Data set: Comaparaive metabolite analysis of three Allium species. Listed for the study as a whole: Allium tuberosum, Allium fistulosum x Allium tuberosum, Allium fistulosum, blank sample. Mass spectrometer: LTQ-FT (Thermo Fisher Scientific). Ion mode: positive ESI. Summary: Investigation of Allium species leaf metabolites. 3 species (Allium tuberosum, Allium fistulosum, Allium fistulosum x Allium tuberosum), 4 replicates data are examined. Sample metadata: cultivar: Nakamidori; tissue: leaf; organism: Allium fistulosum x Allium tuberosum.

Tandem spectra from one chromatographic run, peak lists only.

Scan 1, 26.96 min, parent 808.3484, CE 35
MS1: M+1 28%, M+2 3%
mz,intensity
492.229,155
493.189,148
523.286,59
524.223,106
525.233,71
580.234,105
613.128,220
614.254,263
645.138,770
646.185,999
654.318,41
686.202,60
775.233,233
776.216,429
790.237,40

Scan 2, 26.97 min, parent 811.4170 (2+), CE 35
mz,intensity
666.043,179
679.814,411
680.519,428
722.620,225
723.477,42
727.990,67
736.348,883
737.024,999
787.878,158
788.672,202
793.173,113
794.012,72
801.622,93
994.509,59
1065.453,107
1066.468,60
1164.566,280
1165.531,144
1166.574,55
1221.532,88
1222.480,52

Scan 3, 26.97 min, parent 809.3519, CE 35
mz,intensity
492.276,83
493.186,104
523.204,42
524.232,114
525.146,88
580.263,59
613.204,56
614.208,232
615.268,73
645.278,275
646.190,999
647.207,265
686.262,55
687.200,45
775.621,58
776.232,358
777.259,135
780.470,83
790.300,53
791.367,88

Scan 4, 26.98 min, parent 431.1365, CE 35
mz,intensity
341.089,75
350.047,999
399.109,68
413.045,44
415.026,95

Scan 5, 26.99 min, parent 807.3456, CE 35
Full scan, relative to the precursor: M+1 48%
mz,intensity
492.203,133
523.223,72
524.283,83
613.204,254
645.169,999
775.183,331

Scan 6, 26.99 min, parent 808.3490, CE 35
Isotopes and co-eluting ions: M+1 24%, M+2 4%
mz,intensity
492.266,118
493.174,105
523.265,61
524.212,116
525.294,57
613.146,147
614.211,172
644.516,50
645.154,599
646.101,999
686.172,59
775.120,168
776.220,309

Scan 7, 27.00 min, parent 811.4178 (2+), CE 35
mz,intensity
665.839,80
666.544,67
680.067,454
681.027,115
722.396,91
723.161,58
727.647,45
736.589,999
737.527,174
788.051,168
788.830,49
793.228,57
794.079,52
801.711,83
1065.558,73
1066.555,40
1164.545,145
1165.513,101
1221.522,77

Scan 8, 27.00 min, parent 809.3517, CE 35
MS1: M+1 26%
mz,intensity
492.248,68
493.177,111
523.269,48
524.246,90
525.303,115
613.359,73
614.249,164
615.133,50
645.252,278
646.195,999
647.235,303
654.107,53
680.450,49
686.163,54
687.226,88
776.187,309
777.220,122
780.262,155
781.381,58
790.282,72
791.213,57

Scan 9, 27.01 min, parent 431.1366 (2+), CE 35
mz,intensity
349.937,999
399.169,124
413.022,98
414.978,173

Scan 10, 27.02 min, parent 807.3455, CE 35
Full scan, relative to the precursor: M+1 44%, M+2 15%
mz,intensity
492.129,95
522.527,40
523.238,84
524.272,126
613.142,210
644.571,114
645.248,999
685.292,68
686.238,58
775.177,360

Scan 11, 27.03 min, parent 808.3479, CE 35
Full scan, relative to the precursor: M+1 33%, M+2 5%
mz,intensity
491.932,80
493.000,87
523.183,79
524.239,138
525.263,88
613.051,101
614.226,222
645.310,550
646.197,999
685.242,47
686.233,73
775.393,106
776.320,384
780.327,73
790.322,67
791.230,44

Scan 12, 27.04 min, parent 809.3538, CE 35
mz,intensity
524.209,95
525.224,115
613.425,40
614.211,137
645.025,199
646.128,999
647.168,135
680.314,64
686.225,46
687.255,108
776.218,324
777.163,48
780.403,171
790.180,72
791.339,88

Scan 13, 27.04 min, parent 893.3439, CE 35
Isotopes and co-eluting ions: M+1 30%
mz,intensity
369.042,49
432.328,45
448.216,59
460.178,105
480.273,50
492.207,580
613.100,485
627.300,40
645.047,999
817.244,128
843.300,58
861.140,519

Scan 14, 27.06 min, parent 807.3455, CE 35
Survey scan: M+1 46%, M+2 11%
mz,intensity
523.201,87
524.350,117
613.333,137
645.148,999
685.194,47
686.187,50
775.328,347

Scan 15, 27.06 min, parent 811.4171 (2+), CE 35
mz,intensity
665.838,58
666.721,73
680.115,528
681.065,67
722.611,143
736.594,999
737.494,223
788.075,159
789.067,55
793.583,71
801.692,65
1065.532,70
1164.551,166
1165.570,111
1221.582,60
1222.627,41

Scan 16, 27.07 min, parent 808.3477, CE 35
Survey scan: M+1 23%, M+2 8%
mz,intensity
491.951,68
523.089,66
524.176,184
614.259,125
627.058,56
628.233,74
645.048,417
646.202,999
654.336,42
655.239,42
680.419,66
685.101,76
686.431,79
687.260,51
697.419,42
775.345,67
776.279,483
779.886,56
780.585,118
785.699,43
790.434,82
791.391,110

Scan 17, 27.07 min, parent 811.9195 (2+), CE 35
mz,intensity
666.545,111
680.276,575
681.084,141
723.177,177
728.623,41
736.802,999
737.555,414
788.328,150
789.000,95
793.695,110
801.995,49
802.598,58
1065.585,41
1066.507,77
1164.582,97
1165.519,205
1166.517,53
1222.596,88

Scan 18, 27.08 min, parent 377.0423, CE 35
mz,intensity
307.927,325
308.940,999

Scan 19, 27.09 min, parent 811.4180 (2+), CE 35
mz,intensity
666.045,204
667.074,55
680.109,819
681.077,122
722.744,310
728.606,48
736.368,908
737.131,999
788.184,320
789.049,54
793.227,110
794.093,73
801.754,118
994.470,55
1065.490,128
1066.530,81
1164.491,273
1165.531,178
1166.586,41
1221.618,105
1222.602,68

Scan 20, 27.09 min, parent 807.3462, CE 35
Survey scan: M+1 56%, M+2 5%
mz,intensity
523.214,101
524.249,62
613.173,200
627.234,46
645.213,999
685.318,60
686.324,62
771.271,40
775.174,707

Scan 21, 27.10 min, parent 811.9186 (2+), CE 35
mz,intensity
666.422,155
680.240,416
681.081,191
722.922,108
723.559,48
736.772,999
737.487,367
788.294,159
789.101,107
793.721,74
794.484,40
802.579,54
1066.518,70
1164.572,78
1165.536,159
1166.529,64
1222.582,78

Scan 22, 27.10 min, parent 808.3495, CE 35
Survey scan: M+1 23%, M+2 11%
mz,intensity
448.192,72
492.368,95
521.236,60
523.106,70
524.341,168
525.183,63
588.274,80
613.213,242
614.151,398
627.037,83
645.112,956
646.160,999
653.003,69
680.572,151
685.311,188
686.566,102
687.424,67
697.180,66
745.972,63
758.393,76
759.430,185
773.537,149
775.183,377
776.276,877
777.614,76
780.347,480
790.235,313
791.435,289

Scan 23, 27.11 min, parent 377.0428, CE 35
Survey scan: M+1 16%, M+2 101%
mz,intensity
308.023,357
309.001,999

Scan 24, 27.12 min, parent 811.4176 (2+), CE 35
mz,intensity
308.271,53
456.245,42
665.790,106
666.540,146
680.079,917
681.020,218
722.614,239
727.585,54
728.631,57
736.312,999
736.925,993
737.635,344
788.123,391
788.998,107
793.172,174
794.025,97
801.724,111
994.446,75
995.584,42
1065.507,122
1066.484,86
1164.517,274
1165.518,170
1166.624,55
1221.614,128
1222.675,87

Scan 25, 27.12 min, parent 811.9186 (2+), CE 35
mz,intensity
666.264,115
667.013,54
680.270,434
681.023,175
722.962,138
736.848,999
737.562,349
788.344,131
789.038,96
793.663,63
794.332,52
802.167,83
1065.487,49
1066.492,59
1164.500,78
1165.530,163
1166.541,59
1222.608,63
1223.660,41

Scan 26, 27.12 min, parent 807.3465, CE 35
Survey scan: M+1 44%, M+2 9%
mz,intensity
490.106,49
492.202,46
523.172,57
524.247,64
613.063,364
645.158,999
686.556,70
775.234,846

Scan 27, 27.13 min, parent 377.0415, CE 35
mz,intensity
307.976,310
309.066,999

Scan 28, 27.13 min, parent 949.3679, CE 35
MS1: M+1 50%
mz,intensity
755.246,68
917.235,999

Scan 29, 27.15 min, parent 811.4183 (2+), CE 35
mz,intensity
666.077,202
680.076,851
680.953,163
722.360,129
723.101,118
728.257,78
736.296,835
737.020,999
737.904,43
788.148,265
789.132,72
793.269,113
794.094,85
802.042,75
994.421,57
1065.471,122
1066.509,90
1164.562,272
1165.614,167
1166.703,68
1221.566,112
1222.528,71

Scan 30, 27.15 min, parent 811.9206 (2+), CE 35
mz,intensity
666.209,67
667.003,52
680.325,352
681.078,114
722.861,99
723.708,45
736.996,999
738.044,61
788.351,148
789.112,55
793.705,72
802.374,60
1066.473,70
1164.551,55
1165.541,133
1166.546,47
1222.591,59

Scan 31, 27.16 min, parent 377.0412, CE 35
mz,intensity
307.987,341
309.023,999

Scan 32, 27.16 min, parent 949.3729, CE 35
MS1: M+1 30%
mz,intensity
755.398,50
917.307,999

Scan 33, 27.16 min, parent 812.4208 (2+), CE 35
mz,intensity
666.733,152
680.368,353
681.061,405
723.332,148
728.698,56
736.887,641
737.570,999
738.530,64
789.049,311
793.840,69
794.568,84
802.683,112
1066.545,61
1067.540,70
1164.598,59
1165.542,113
1166.554,180
1167.615,42
1222.719,45
1223.627,75

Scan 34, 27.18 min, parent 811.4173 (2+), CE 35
mz,intensity
665.846,64
666.555,79
679.808,230
680.576,328
722.687,117
736.607,999
737.611,144
788.121,146
789.062,65
793.270,82
794.201,45
801.764,58
994.460,44
1065.602,76
1066.574,40
1164.573,167
1165.556,115
1221.563,61
1222.564,49

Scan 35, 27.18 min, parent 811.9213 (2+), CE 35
mz,intensity
665.785,45
666.527,110
680.219,460
681.067,227
722.772,105
723.575,64
736.777,999
737.504,435
788.482,255
793.620,93
802.102,109
1065.510,43
1066.487,58
1164.486,101
1165.485,204
1166.510,59
1222.587,73
1223.668,44

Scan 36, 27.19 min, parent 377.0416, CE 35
mz,intensity
308.027,406
308.961,999

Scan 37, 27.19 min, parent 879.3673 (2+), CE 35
mz,intensity
492.185,736
595.216,286
624.170,312
647.345,282
703.032,251
755.439,243
770.912,268
776.047,392
780.942,338
797.662,583
798.801,299
807.032,677
812.534,547
851.301,375
862.017,338
917.059,999
919.400,465
951.351,514
993.385,260
995.279,693
1006.777,581
1015.131,582
1022.136,434
1026.126,693
1079.754,425
1137.554,256
1157.375,273
1191.570,241

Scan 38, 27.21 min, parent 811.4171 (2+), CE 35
mz,intensity
665.762,72
666.505,96
680.133,471
681.078,81
722.354,82
723.097,65
736.622,999
737.496,204
788.121,202
793.704,68
801.635,62
994.397,40
1065.455,68
1066.469,51
1164.550,156
1165.510,115
1221.601,61
1222.654,50

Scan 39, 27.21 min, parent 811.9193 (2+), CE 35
mz,intensity
666.437,152
680.236,441
681.081,178
723.037,150
736.845,999
737.573,300
788.636,261
794.054,90
802.176,72
995.484,40
1066.540,69
1164.513,83
1165.531,159
1166.526,66
1222.602,89

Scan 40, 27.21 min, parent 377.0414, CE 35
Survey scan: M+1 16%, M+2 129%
mz,intensity
308.111,369
309.030,999

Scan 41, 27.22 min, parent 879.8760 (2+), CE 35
mz,intensity
645.178,634
645.944,279
717.513,516
774.578,137
780.385,166
788.783,202
789.392,806
798.126,999
799.099,305
807.045,582
830.660,205
834.947,126
843.460,141
847.989,136
849.172,154
854.080,403
861.141,340
919.492,202
942.258,222
951.251,352
998.617,301
999.847,349
1038.035,174
1086.588,216
1109.262,518
1113.256,257
1134.126,147
1268.410,137

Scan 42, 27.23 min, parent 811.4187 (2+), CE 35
mz,intensity
666.101,114
680.111,495
681.043,83
722.615,123
727.706,48
736.581,999
737.543,131
787.826,105
788.636,110
793.223,52
1065.578,69
1066.553,40
1164.492,161
1165.542,92
1221.573,67
1222.557,43

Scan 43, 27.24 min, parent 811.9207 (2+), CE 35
mz,intensity
666.316,125
667.089,42
680.216,439
681.042,180
723.009,151
736.840,999
737.607,357
787.977,43
788.628,163
793.720,78
802.575,60
1066.550,74
1164.608,89
1165.604,172
1166.497,68
1222.551,81

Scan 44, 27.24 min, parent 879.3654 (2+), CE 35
mz,intensity
506.356,215
675.477,188
685.472,227
717.180,678
733.625,153
737.132,203
753.488,153
789.256,999
797.893,551
805.135,214
807.103,363
816.399,253
826.746,321
829.927,302
835.166,196
843.576,181
847.275,436
850.502,633
860.928,575
862.530,265
869.992,430
951.557,152
953.269,532
1020.060,182
1025.496,602
1060.925,331
1112.345,549
1182.111,228

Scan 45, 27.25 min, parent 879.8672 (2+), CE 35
mz,intensity
460.234,103
479.908,82
536.969,85
640.982,295
645.201,312
671.480,71
701.049,71
717.205,491
718.085,135
721.789,250
753.129,80
754.206,102
789.146,275
789.784,307
793.685,114
798.372,999
807.122,93
813.021,71
829.448,75
833.134,131
846.940,154
853.931,70
860.917,72
863.381,363
865.601,76
951.698,217
1088.136,100
1452.025,93

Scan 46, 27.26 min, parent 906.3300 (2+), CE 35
mz,intensity
668.158,98
728.172,171
744.359,72
793.176,124
809.209,855
816.368,59
825.112,999
861.203,125
874.135,76
874.844,41
881.425,92
890.400,245

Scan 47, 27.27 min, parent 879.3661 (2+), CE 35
mz,intensity
498.245,59
613.023,48
625.247,94
645.068,77
701.822,49
708.787,59
717.609,803
778.337,92
782.269,181
783.002,134
789.713,471
790.352,47
796.088,49
798.564,999
808.611,52
818.966,54
820.176,91
830.352,63
834.794,220
854.810,100
861.278,164
862.185,119
920.118,54
951.578,55
952.310,96
1114.299,74
1192.320,86
1269.382,115

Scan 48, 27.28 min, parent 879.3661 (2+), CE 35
mz,intensity
492.423,428
576.957,216
634.222,264
645.121,427
655.800,311
667.227,345
701.218,395
712.192,999
716.253,214
717.506,463
726.173,524
736.112,708
741.427,170
743.443,650
750.813,190
781.500,850
784.847,306
789.312,189
798.392,438
829.283,175
846.746,386
851.648,273
860.307,209
863.925,390
865.075,570
870.285,300
1306.591,629
1333.209,579

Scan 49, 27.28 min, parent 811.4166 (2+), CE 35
mz,intensity
665.892,81
666.598,59
680.040,419
680.912,97
722.670,149
727.628,47
736.547,999
737.500,203
788.101,220
793.217,48
793.866,42
801.821,66
994.406,42
1065.482,85
1066.487,58
1164.527,167
1165.576,91
1221.641,64
1222.550,41

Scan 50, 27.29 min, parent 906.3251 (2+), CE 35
mz,intensity
668.055,73
712.242,40
728.258,167
744.267,54
793.318,238
800.196,48
809.127,999
816.202,46
825.112,984
861.256,97
873.989,44
881.460,41
890.325,93

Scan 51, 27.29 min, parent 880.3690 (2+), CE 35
mz,intensity
625.139,61
640.828,76
645.095,91
646.158,50
685.665,71
701.548,188
717.632,808
782.708,57
789.592,256
798.558,999
854.775,123
861.843,44
863.580,40
